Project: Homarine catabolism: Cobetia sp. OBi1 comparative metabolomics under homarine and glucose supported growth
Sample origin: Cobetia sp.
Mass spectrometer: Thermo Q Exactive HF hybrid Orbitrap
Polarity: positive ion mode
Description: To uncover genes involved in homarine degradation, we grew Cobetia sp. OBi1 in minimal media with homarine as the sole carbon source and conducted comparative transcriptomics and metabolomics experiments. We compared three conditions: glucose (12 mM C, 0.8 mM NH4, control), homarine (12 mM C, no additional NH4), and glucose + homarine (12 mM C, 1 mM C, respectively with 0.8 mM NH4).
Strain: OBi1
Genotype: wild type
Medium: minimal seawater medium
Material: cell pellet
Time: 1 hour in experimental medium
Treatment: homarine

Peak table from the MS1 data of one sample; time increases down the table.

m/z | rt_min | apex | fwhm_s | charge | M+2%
136.062 | 14.94 | 6.5e4 | 4 | - | -
139.052 | 14.94 | 5.5e4 | 4 | - | -
98.060 | 14.94 | 5.5e4 | 4 | - | -
112.087 | 14.94 | 4.7e4 | 4 | - | -
291.069 | 14.94 | 4.2e4 | 5 | - | -
84.045 | 14.94 | 3.0e4 | 5 | - | -
119.061 | 14.94 | 2.8e4 | 6 | - | -
133.028 | 14.94 | 2.8e4 | 5 | - | -
117.114 | 14.94 | 2.8e4 | 5 | - | -
80.948 | 14.94 | 2.4e4 | 5 | - | -
60.067 | 14.94 | 1.7e4 | 8 | - | -
145.097 | 14.94 | 1.4e4 | 13 | - | -
97.051 | 14.94 | 1.4e4 | 14 | - | -
286.249 | 14.94 | 1.3e4 | 94 | - | -
99.067 | 14.94 | 1.3e4 | 10 | - | -
128.082 | 14.94 | 1.1e4 | 36 | - | -
297.049 | 14.94 | 1.0e4 | 274 | - | -
85.040 | 14.94 | 1.0e4 | 47 | - | -
97.084 | 14.94 | 9.5e3 | 19 | - | -
226.997 | 14.94 | 8.6e3 | 20 | - | -
152.082 | 14.94 | 8.4e3 | 12 | - | -
108.056 | 14.94 | 8.3e3 | 32 | - | -
134.118 | 14.94 | 8.2e3 | 12 | - | -
136.971 | 14.94 | 8.2e3 | 62 | - | -
108.045 | 14.94 | 7.5e3 | 16 | - | -
160.108 | 14.96 | 9.3e3 | 53 | - | -
137.071 | 14.96 | 7.7e3 | 51 | - | -
119.082 | 14.97 | 5.0e4 | 138 | - | -
138.066 | 15.01 | 1.3e4 | 31 | - | -
399.891 | 15.03 | 8.3e3 | 31 | - | -
236.899 | 15.08 | 7.8e3 | 58 | - | -
261.121 | 15.12 | 1.1e4 | 211 | - | -
180.109 | 15.14 | 1.0e4 | 341 | - | -
240.918 | 15.14 | 7.5e3 | 7 | - | -
324.077 | 15.15 | 9.5e3 | 73 | - | -
161.999 | 15.17 | 7.9e3 | 31 | - | -
210.930 | 15.19 | 8.6e3 | 37 | - | -
184.889 | 15.21 | 1.2e4 | 88 | - | -
140.126 | 15.21 | 7.6e3 | 31 | - | -
162.076 | 15.26 | 8.9e4 | 7 | - | -
159.076 | 15.26 | 6.1e4 | 6 | - | -
141.074 | 15.26 | 3.4e4 | 6 | - | -
61.061 | 15.26 | 1.3e4 | 10 | - | -
60.067 | 15.26 | 1.1e4 | 24 | - | -
378.905 | 15.26 | 1.1e4 | 110 | - | -
66.034 | 15.26 | 9.8e3 | 131 | - | -
192.062 | 15.26 | 9.8e3 | 14 | - | -
340.083 | 15.26 | 9.8e3 | 38 | - | -
492.324 | 15.26 | 9.4e3 | 51 | - | -
183.975 | 15.26 | 9.1e3 | 12 | - | -
458.872 | 15.26 | 8.6e3 | 11 | - | -
155.087 | 15.26 | 8.6e3 | 10 | - | -
61.068 | 15.26 | 7.5e3 | 7 | - | -
354.099 | 15.28 | 2.5e4 | 220 | - | -
401.887 | 15.28 | 8.6e3 | 50 | - | -
183.161 | 15.30 | 9.6e3 | 166 | - | -
298.902 | 15.30 | 8.7e3 | 79 | - | -
380.895 | 15.32 | 8.7e3 | 44 | - | -
382.877 | 15.32 | 7.7e3 | 27 | - | -
406.145 | 15.39 | 1.3e4 | 13 | - | -
255.151 | 15.39 | 7.8e3 | 17 | - | -
276.130 | 15.40 | 1.9e4 | 24 | - | -
625.005 | 15.40 | 9.7e3 | 9 | - | -
95.044 | 15.40 | 8.0e3 | 71 | - | -
139.051 | 15.42 | 1.1e4 | 12 | - | -
103.123 | 15.44 | 1.1e4 | 77 | - | -
405.010 | 15.44 | 1.0e4 | 12 | - | -
106.046 | 15.44 | 7.7e3 | 29 | - | -
598.068 | 15.46 | 7.2e4 | 12 | 1 | -
716.264 | 15.46 | 2.8e4 | 13 | 1 | -
603.024 | 15.46 | 2.2e4 | 12 | - | -
180.088 | 15.46 | 1.4e4 | 12 | - | -
82.945 | 15.46 | 1.0e4 | 8 | - | -
279.159 | 15.46 | 9.8e3 | 90 | - | -
273.089 | 15.46 | 9.4e3 | 8 | - | -
136.087 | 15.46 | 7.7e3 | 25 | - | -
80.948 | 15.47 | 2.7e4 | 10 | - | -
169.134 | 15.47 | 1.4e4 | 22 | - | -
254.147 | 15.49 | 6.2e4 | 25 | - | -
153.090 | 15.51 | 4.7e4 | 12 | - | -
525.183 | 15.51 | 3.3e4 | 12 | - | -
547.166 | 15.51 | 1.6e4 | 13 | - | -
184.145 | 15.51 | 1.3e4 | 38 | - | -
131.082 | 15.51 | 9.4e3 | 91 | - | -
144.066 | 15.53 | 5.5e4 | 12 | - | -
141.074 | 15.53 | 5.5e4 | 9 | - | -
148.061 | 15.53 | 5.3e4 | 13 | - | -
291.069 | 15.53 | 2.7e4 | 9 | - | -
286.113 | 15.53 | 2.5e4 | 8 | - | -
124.100 | 15.53 | 1.8e4 | 8 | - | -
139.052 | 15.53 | 1.5e4 | 7 | - | -
182.033 | 15.53 | 9.6e3 | 8 | - | -
155.087 | 15.54 | 1.3e4 | 12 | - | -
526.186 | 15.56 | 1.1e4 | 10 | - | -
166.071 | 15.56 | 8.4e3 | 26 | - | -
197.017 | 15.56 | 7.7e3 | 33 | - | -
250.051 | 15.58 | 8.5e3 | 34 | - | -
138.066 | 15.59 | 1.2e4 | 7 | - | -
242.999 | 15.59 | 9.6e3 | 42 | - | -
505.987 | 15.59 | 8.8e3 | 17 | - | -
266.096 | 15.61 | 1.1e4 | 24 | - | -
141.113 | 15.61 | 7.9e3 | 100 | - | -
248.098 | 15.65 | 5.6e4 | 21 | - | -
187.108 | 15.65 | 4.1e4 | 22 | - | -
187.127 | 15.65 | 9.9e3 | 34 | - | -
288.091 | 15.65 | 9.8e3 | 19 | - | -
144.048 | 15.66 | 1.7e4 | 71 | - | -
267.130 | 15.66 | 1.7e4 | 24 | - | -
266.115 | 15.66 | 1.6e4 | 47 | - | -
75.092 | 15.68 | 2.4e4 | 24 | - | -
141.102 | 15.68 | 1.5e4 | 42 | - | -
169.097 | 15.68 | 7.7e3 | 28 | - | -
186.124 | 15.70 | 6.3e4 | 24 | - | -
227.120 | 15.70 | 1.5e4 | 22 | - | -
270.129 | 15.70 | 1.3e4 | 52 | - | -
242.090 | 15.70 | 9.2e3 | 15 | - | -
205.132 | 15.70 | 8.3e3 | 21 | - | -
193.134 | 15.73 | 8.0e3 | 20 | - | -
131.082 | 15.73 | 7.8e3 | 21 | - | -
248.124 | 15.75 | 8.9e3 | 21 | - | -
240.884 | 15.77 | 7.5e3 | 22 | - | -
85.040 | 15.79 | 8.3e3 | 44 | - | -
112.062 | 15.80 | 8.5e4 | 24 | - | -
96.056 | 15.80 | 4.3e4 | 22 | - | -
120.056 | 15.80 | 2.4e4 | 16 | - | -
85.051 | 15.80 | 1.9e4 | 14 | - | -
156.113 | 15.80 | 1.4e4 | 45 | - | -
106.065 | 15.80 | 1.4e4 | 14 | - | -
75.094 | 15.80 | 8.6e3 | 57 | - | -
126.078 | 15.80 | 7.6e3 | 6 | - | -
149.117 | 15.80 | 7.5e3 | 37 | - | -
124.076 | 15.82 | 1.9e4 | 54 | - | -
144.081 | 15.82 | 1.2e4 | 23 | - | -
126.055 | 15.82 | 7.7e3 | 9 | - | -
196.108 | 15.84 | 8.6e4 | 6 | - | -
117.114 | 15.84 | 2.2e4 | 16 | - | -
61.042 | 15.84 | 9.0e3 | 21 | - | -
106.046 | 15.84 | 8.9e3 | 18 | - | -
73.085 | 15.84 | 8.3e3 | 40 | - | -
219.048 | 15.84 | 8.2e3 | 21 | - | -
61.061 | 15.84 | 7.8e3 | 39 | - | -
240.142 | 15.84 | 7.8e3 | 171 | - | -
210.028 | 15.84 | 7.7e3 | 67 | - | -
136.087 | 15.84 | 7.5e3 | 10 | - | -
159.076 | 15.86 | 6.0e4 | 9 | - | -
144.066 | 15.86 | 3.7e4 | 8 | - | -
291.069 | 15.86 | 1.9e4 | 8 | - | -
124.100 | 15.86 | 1.1e4 | 13 | - | -
268.104 | 15.86 | 8.7e3 | 13 | - | -
71.050 | 15.88 | 9.9e3 | 192 | - | -
140.143 | 15.88 | 8.6e3 | 68 | - | -
162.907 | 15.93 | 1.4e4 | 75 | - | -
150.091 | 15.98 | 7.9e3 | 149 | - | -
116.071 | 16.00 | 4.3e4 | 56 | - | -
139.087 | 16.00 | 1.5e4 | 81 | - | -
133.097 | 16.03 | 4.0e4 | 30 | - | -
152.092 | 16.03 | 8.5e3 | 40 | - | -
134.118 | 16.07 | 1.0e4 | 49 | - | -
124.041 | 16.09 | 4.9e4 | 82 | - | -
456.883 | 16.09 | 7.7e3 | 32 | - | -
340.083 | 16.10 | 8.6e3 | 89 | - | -
137.980 | 16.10 | 7.6e3 | 26 | - | -
204.913 | 16.12 | 9.3e3 | 9 | - | -
156.138 | 16.14 | 7.5e3 | 77 | - | -
161.092 | 16.18 | 8.5e4 | 5 | - | -
196.108 | 16.18 | 7.4e4 | 4 | - | -
162.076 | 16.18 | 6.9e4 | 4 | - | -
159.076 | 16.18 | 5.4e4 | 4 | - | -
141.074 | 16.18 | 2.8e4 | 4 | - | -
262.888 | 16.18 | 1.3e4 | 7 | - | -
155.087 | 16.18 | 9.5e3 | 5 | - | -
138.066 | 16.21 | 1.4e4 | 56 | - | -
391.961 | 16.27 | 1.7e4 | 106 | - | -
416.862 | 16.27 | 7.5e3 | 44 | - | -
469.938 | 16.30 | 1.3e4 | 132 | - | -
478.865 | 16.30 | 1.1e4 | 77 | - | -
224.908 | 16.30 | 8.3e3 | 72 | - | -
158.922 | 16.30 | 8.1e3 | 108 | - | -
236.899 | 16.32 | 8.7e3 | 16 | - | -
298.902 | 16.32 | 7.5e3 | 28 | - | -
124.041 | 16.35 | 4.9e4 | 18 | - | -
256.264 | 16.37 | 7.9e3 | 31 | - | -
104.107 | 16.41 | 1.5e4 | 60 | - | -
158.916 | 16.46 | 1.1e4 | 10 | - | -
128.082 | 16.46 | 7.9e3 | 47 | - | -
535.189 | 16.50 | 2.2e4 | 13 | - | -
557.171 | 16.50 | 1.0e4 | 10 | - | -
178.058 | 16.50 | 7.6e3 | 20 | - | -
82.027 | 16.58 | 8.6e3 | 50 | - | -
141.074 | 16.62 | 8.6e4 | 3 | - | -
148.061 | 16.62 | 6.8e4 | 4 | - | -
144.066 | 16.62 | 5.8e4 | 4 | - | -
153.090 | 16.62 | 4.8e4 | 4 | - | -
291.069 | 16.62 | 4.0e4 | 5 | - | -
286.113 | 16.62 | 3.1e4 | 5 | - | -
139.051 | 16.62 | 2.5e4 | 7 | - | -
262.888 | 16.62 | 2.1e4 | 11 | - | -
158.986 | 16.62 | 2.0e4 | 156 | - | -
119.061 | 16.62 | 1.3e4 | 8 | - | -
145.097 | 16.62 | 1.1e4 | 60 | - | -
85.040 | 16.62 | 8.0e3 | 12 | - | -
115.087 | 16.67 | 6.7e4 | 127 | - | -
401.887 | 16.67 | 1.1e4 | 79 | - | -
382.877 | 16.67 | 1.1e4 | 83 | - | -
399.891 | 16.67 | 1.1e4 | 294 | - | -
180.904 | 16.67 | 8.6e3 | 85 | - | -
137.071 | 16.67 | 8.5e3 | 58 | - | -
96.064 | 16.67 | 8.1e3 | 27 | - | -
221.017 | 16.67 | 7.9e3 | 12 | - | -
298.902 | 16.69 | 8.1e3 | 18 | - | -
73.085 | 16.71 | 7.9e3 | 22 | - | -
72.045 | 16.71 | 7.8e3 | 113 | - | -
161.092 | 16.72 | 7.0e4 | 4 | - | -
276.921 | 16.74 | 8.0e3 | 8 | - | -
183.018 | 16.76 | 8.1e3 | 13 | - | -
209.154 | 16.76 | 7.8e3 | 100 | - | -
136.971 | 16.78 | 7.9e3 | 19 | - | -
126.055 | 16.78 | 7.5e3 | 13 | - | -
248.187 | 16.79 | 3.0e4 | 24 | - | -
268.151 | 16.79 | 1.9e4 | 26 | - | -
141.113 | 16.79 | 7.5e3 | 69 | - | -
61.042 | 16.81 | 9.9e3 | 101 | - | -
140.071 | 16.83 | 1.7e4 | 26 | - | -
66.035 | 16.83 | 8.6e3 | 39 | - | -
175.108 | 16.84 | 1.8e4 | 24 | - | -
290.145 | 16.86 | 2.8e4 | 22 | - | -
268.163 | 16.88 | 8.9e4 | 24 | 1 | -
290.171 | 16.88 | 1.2e4 | 22 | - | -
198.017 | 16.88 | 1.1e4 | 178 | - | -
158.913 | 16.88 | 1.1e4 | 11 | - | -
159.076 | 16.89 | 8.3e4 | 5 | - | -
156.991 | 16.89 | 5.4e4 | 161 | - | -
148.061 | 16.89 | 5.0e4 | 5 | - | -
144.066 | 16.89 | 4.8e4 | 5 | - | -
141.074 | 16.89 | 4.7e4 | 7 | - | -
291.069 | 16.89 | 4.1e4 | 7 | - | -
153.090 | 16.89 | 3.0e4 | 7 | - | -
286.113 | 16.89 | 2.2e4 | 4 | - | -
124.100 | 16.89 | 1.6e4 | 4 | - | -
142.080 | 16.89 | 1.5e4 | 7 | - | -
174.113 | 16.89 | 9.5e3 | 35 | - | -
98.985 | 16.93 | 8.7e3 | 123 | - | -
224.100 | 16.93 | 7.6e3 | 23 | - | -
308.143 | 16.95 | 1.3e4 | 25 | - | -
187.945 | 16.95 | 9.1e3 | 43 | - | -
61.061 | 16.95 | 8.9e3 | 63 | - | -
158.081 | 16.96 | 6.9e4 | 26 | - | -
400.888 | 16.96 | 4.1e4 | 184 | - | -
247.178 | 16.96 | 3.3e4 | 23 | - | -
230.158 | 16.96 | 1.8e4 | 23 | - | -
474.894 | 16.96 | 1.7e4 | 182 | - | -
156.077 | 16.96 | 9.0e3 | 17 | - | -
60.067 | 16.96 | 8.7e3 | 70 | - | -
429.016 | 16.98 | 1.4e4 | 201 | - | -
183.975 | 16.98 | 8.5e3 | 73 | - | -
151.097 | 16.98 | 8.1e3 | 35 | - | -
254.939 | 16.98 | 8.0e3 | 11 | - | -
149.117 | 17.00 | 8.0e3 | 31 | - | -
106.046 | 17.00 | 7.8e3 | 51 | - | -
144.102 | 17.01 | 2.8e4 | 29 | - | -
189.135 | 17.01 | 1.5e4 | 32 | - | -
288.290 | 17.01 | 8.3e3 | 10 | - | -
188.128 | 17.01 | 8.2e3 | 106 | - | -
161.129 | 17.03 | 6.8e4 | 25 | 1 | -
109.102 | 17.03 | 1.0e4 | 97 | - | -
313.996 | 17.05 | 3.2e4 | 281 | - | -
413.988 | 17.05 | 1.5e4 | 230 | - | -
123.081 | 17.05 | 1.0e4 | 240 | - | -
422.869 | 17.05 | 1.0e4 | 7 | - | -
95.044 | 17.05 | 7.8e3 | 12 | - | -
250.051 | 17.07 | 8.4e3 | 7 | - | -
279.159 | 17.09 | 7.8e3 | 7 | - | -
156.102 | 17.12 | 7.6e3 | 40 | - | -
162.929 | 17.17 | 7.9e3 | 25 | - | -
122.946 | 17.19 | 8.4e3 | 32 | - | -
143.082 | 17.28 | 3.4e4 | 6 | - | -
161.092 | 17.28 | 2.5e4 | 7 | - | -
85.051 | 17.33 | 2.1e4 | 17 | - | -
120.081 | 17.33 | 1.3e4 | 15 | - | -
73.085 | 17.33 | 8.6e3 | 46 | - | -
85.040 | 17.33 | 8.1e3 | 24 | - | -
120.056 | 17.35 | 2.4e4 | 22 | - | -
106.066 | 17.35 | 1.4e4 | 17 | - | -
97.051 | 17.35 | 1.0e4 | 22 | - | -
82.066 | 17.35 | 9.0e3 | 55 | - | -
219.048 | 17.37 | 8.1e3 | 84 | - | -
150.091 | 17.37 | 8.0e3 | 42 | - | -
254.939 | 17.37 | 7.7e3 | 42 | - | -
101.108 | 17.40 | 2.5e4 | 225 | - | -
158.096 | 17.40 | 1.0e4 | 210 | - | -
664.230 | 17.42 | 1.4e4 | 16 | - | -
242.907 | 17.42 | 1.3e4 | 90 | - | -
76.040 | 17.42 | 7.5e3 | 24 | - | -
140.107 | 17.42 | 7.5e3 | 69 | - | -
111.081 | 17.45 | 8.3e3 | 141 | - | -
456.027 | 17.51 | 1.3e4 | 224 | - | -
416.861 | 17.51 | 7.8e3 | 21 | - | -
250.892 | 17.51 | 7.8e3 | 28 | - | -
284.197 | 17.52 | 9.0e3 | 57 | - | -
184.075 | 17.52 | 8.0e3 | 44 | - | -
114.075 | 17.56 | 1.1e4 | 325 | - | -
202.922 | 17.56 | 8.6e3 | 31 | - | -
324.077 | 17.56 | 8.0e3 | 37 | - | -
397.974 | 17.56 | 7.9e3 | 36 | - | -
140.143 | 17.56 | 7.7e3 | 23 | - | -
284.870 | 17.58 | 3.4e4 | 13 | - | -
274.959 | 17.58 | 2.7e4 | 13 | - | -
279.915 | 17.58 | 1.9e4 | 12 | - | -
335.978 | 17.58 | 1.9e4 | 249 | - | -
325.897 | 17.58 | 1.3e4 | 13 | - | -
252.939 | 17.58 | 8.2e3 | 7 | - | -
153.074 | 17.58 | 7.5e3 | 27 | - | -
262.888 | 17.59 | 6.4e4 | 13 | - | -
306.852 | 17.59 | 1.3e4 | 11 | - | -
300.844 | 17.59 | 9.0e3 | 8 | - | -
307.946 | 17.63 | 8.9e3 | 6 | - | -
189.020 | 17.66 | 1.1e4 | 190 | - | -
77.039 | 17.66 | 8.2e3 | 26 | - | -
183.010 | 17.68 | 1.5e4 | 134 | - | -
183.975 | 17.70 | 7.6e3 | 16 | - | -
252.940 | 17.71 | 8.2e3 | 7 | - | -
183.993 | 17.75 | 1.2e4 | 165 | - | -
250.892 | 17.77 | 7.7e3 | 16 | - | -
124.041 | 17.80 | 5.6e4 | 27 | - | -
174.113 | 17.84 | 7.7e3 | 36 | - | -
292.908 | 17.85 | 7.5e3 | 29 | - | -
186.953 | 17.91 | 7.6e4 | 156 | - | -
209.154 | 17.91 | 8.1e3 | 27 | - | -
194.997 | 17.92 | 2.9e4 | 201 | - | -
290.975 | 17.96 | 1.2e4 | 114 | - | -
196.013 | 17.98 | 1.2e4 | 97 | - | -
193.002 | 17.99 | 7.5e4 | 234 | - | -
181.997 | 17.99 | 3.1e4 | 143 | - | -
209.013 | 17.99 | 2.5e4 | 202 | - | -
178.986 | 18.01 | 8.8e4 | 182 | - | -
207.018 | 18.01 | 6.4e4 | 239 | - | -
181.015 | 18.01 | 3.6e4 | 119 | - | -
188.948 | 18.01 | 2.9e4 | 145 | - | -
141.983 | 18.01 | 2.0e4 | 144 | - | -
231.069 | 18.01 | 1.4e4 | 26 | - | -
169.002 | 18.01 | 1.2e4 | 124 | - | -
249.961 | 18.01 | 1.1e4 | 54 | - | -
180.982 | 18.03 | 3.9e4 | 149 | - | -
107.061 | 18.03 | 2.4e4 | 20 | - | -
128.082 | 18.03 | 9.5e3 | 158 | - | -
136.087 | 18.03 | 9.3e3 | 172 | - | -
96.064 | 18.03 | 8.5e3 | 102 | - | -
152.082 | 18.03 | 7.6e3 | 37 | - | -
96.056 | 18.05 | 6.7e4 | 19 | - | -
120.056 | 18.05 | 3.7e4 | 18 | - | -
85.051 | 18.05 | 3.3e4 | 12 | - | -
106.065 | 18.05 | 1.8e4 | 17 | - | -
144.081 | 18.05 | 1.6e4 | 23 | - | -
120.081 | 18.05 | 1.2e4 | 17 | - | -
73.085 | 18.05 | 9.4e3 | 27 | - | -
99.067 | 18.05 | 8.4e3 | 13 | - | -
126.103 | 18.06 | 8.7e3 | 26 | - | -
148.116 | 18.08 | 2.9e4 | 22 | - | -
143.082 | 18.08 | 2.1e4 | 5 | - | -
161.092 | 18.08 | 1.3e4 | 8 | - | -
80.948 | 18.08 | 1.1e4 | 7 | - | -
139.087 | 18.08 | 1.0e4 | 62 | - | -
149.117 | 18.08 | 8.2e3 | 85 | - | -
150.091 | 18.08 | 8.1e3 | 25 | - | -
122.060 | 18.08 | 8.0e3 | 39 | - | -
139.988 | 18.10 | 5.1e4 | 129 | - | -
169.095 | 18.10 | 2.7e4 | 25 | - | -
210.029 | 18.10 | 1.0e4 | 79 | - | -
156.077 | 18.10 | 8.0e3 | 41 | - | -
126.092 | 18.10 | 7.8e3 | 10 | - | -
84.081 | 18.11 | 7.6e4 | 37 | - | -
191.077 | 18.13 | 4.2e4 | 29 | - | -
268.993 | 18.13 | 1.1e4 | 80 | - | -
140.107 | 18.13 | 8.3e3 | 21 | - | -
273.254 | 18.13 | 8.1e3 | 22 | - | -
133.134 | 18.13 | 7.5e3 | 16 | - | -
183.018 | 18.13 | 7.5e3 | 30 | - | -
124.041 | 18.15 | 5.5e4 | 10 | - | -
249.067 | 18.15 | 9.3e3 | 28 | - | -
208.935 | 18.17 | 4.9e4 | 117 | - | -
209.075 | 18.17 | 1.6e4 | 31 | - | -
164.971 | 18.20 | 3.0e4 | 124 | - | -
166.966 | 18.20 | 1.3e4 | 140 | - | -
251.135 | 18.20 | 1.0e4 | 22 | - | -
382.877 | 18.20 | 8.1e3 | 18 | - | -
158.922 | 18.20 | 7.5e3 | 77 | - | -
165.063 | 18.20 | 7.5e3 | 36 | - | -
140.143 | 18.22 | 8.1e3 | 19 | - | -
200.968 | 18.27 | 3.5e4 | 115 | - | -
210.930 | 18.27 | 2.0e4 | 105 | - | -
214.180 | 18.27 | 7.9e3 | 41 | - | -
222.950 | 18.29 | 1.6e4 | 97 | - | -
317.078 | 18.29 | 1.0e4 | 95 | - | -
224.946 | 18.29 | 9.3e3 | 99 | - | -
250.051 | 18.29 | 8.4e3 | 54 | - | -
277.098 | 18.29 | 8.1e3 | 35 | - | -
220.133 | 18.29 | 7.7e3 | 40 | - | -
183.975 | 18.31 | 7.8e3 | 14 | - | -
214.984 | 18.32 | 2.9e4 | 157 | - | -
316.044 | 18.32 | 9.2e3 | 38 | - | -
